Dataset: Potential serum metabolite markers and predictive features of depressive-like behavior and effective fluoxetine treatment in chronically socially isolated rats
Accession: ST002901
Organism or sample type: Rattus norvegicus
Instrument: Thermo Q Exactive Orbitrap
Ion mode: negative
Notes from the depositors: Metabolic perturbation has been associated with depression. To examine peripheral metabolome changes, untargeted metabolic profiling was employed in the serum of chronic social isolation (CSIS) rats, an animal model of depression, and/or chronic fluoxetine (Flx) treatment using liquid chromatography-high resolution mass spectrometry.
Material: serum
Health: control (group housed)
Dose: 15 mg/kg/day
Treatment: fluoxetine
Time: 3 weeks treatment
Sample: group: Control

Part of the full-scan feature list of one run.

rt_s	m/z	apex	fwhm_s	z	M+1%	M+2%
1815	118.9054	1.4e5	18	-	-	-
1822	137.0258	1.5e4	71	-	-	-
1836	91.0043	3.5e5	14	-	-	-
1836	92.9287	2.1e5	85	-	-	-
1836	94.9258	1.4e5	191	-	-	-
1840	92.0352	2.6e5	32	-	-	-
1840	132.8691	1.4e5	109	-	-	-
1840	121.9453	1.1e5	146	-	-	-
1840	83.0255	9.9e4	85	-	-	-
1840	144.9246	5.3e4	85	-	-	-
1840	138.0321	3.8e4	18	-	-	-
1840	150.8877	1.4e4	238	-	-	-
1843	134.8961	8.4e4	18	-	-	-
1847	115.9222	1.0e5	35	-	-	-
1857	91.0043	3.3e5	39	-	-	-
1861	138.0320	3.8e4	14	-	-	-
1864	86.0002	2.5e5	21	-	-	-
1868	92.9288	2.1e5	43	-	-	-
1868	134.8961	1.1e5	18	-	-	-
1875	144.9246	6.2e4	32	-	-	-
1875	96.0099	5.7e4	14	-	-	-
1879	83.0255	1.0e5	11	-	-	-
1879	138.0320	3.9e4	18	1	9	-
1882	91.0043	3.8e5	53	-	-	-
1882	90.0284	2.1e5	107	-	-	-
1882	66.0097	1.0e5	92	-	-	-
1882	75.0090	9.3e4	131	-	-	-
1886	89.0224	5.2e4	99	-	-	-
1889	89.0480	1.1e4	64	-	-	-
1893	121.9454	1.0e5	60	-	-	-
1896	87.0093	2.6e5	78	-	-	-
1903	120.9025	6.1e4	191	-	-	-
1907	137.0258	1.3e4	50	-	-	-
1925	92.0351	2.4e5	29	-	-	-
1925	138.0320	4.1e4	39	-	-	-
1928	96.0099	5.5e4	50	-	-	-
1935	86.0001	3.1e5	39	-	-	-
1935	134.8959	1.8e5	64	-	-	-
1935	89.0154	9.0e3	64	-	-	-
1946	121.9454	8.8e4	32	-	-	-
1960	75.0090	8.4e4	18	-	-	-
1960	138.0320	3.6e4	21	-	-	-
1964	92.0352	2.2e5	25	-	-	-
1964	83.0255	1.0e5	75	-	-	-
1964	120.9025	5.9e4	25	-	-	-
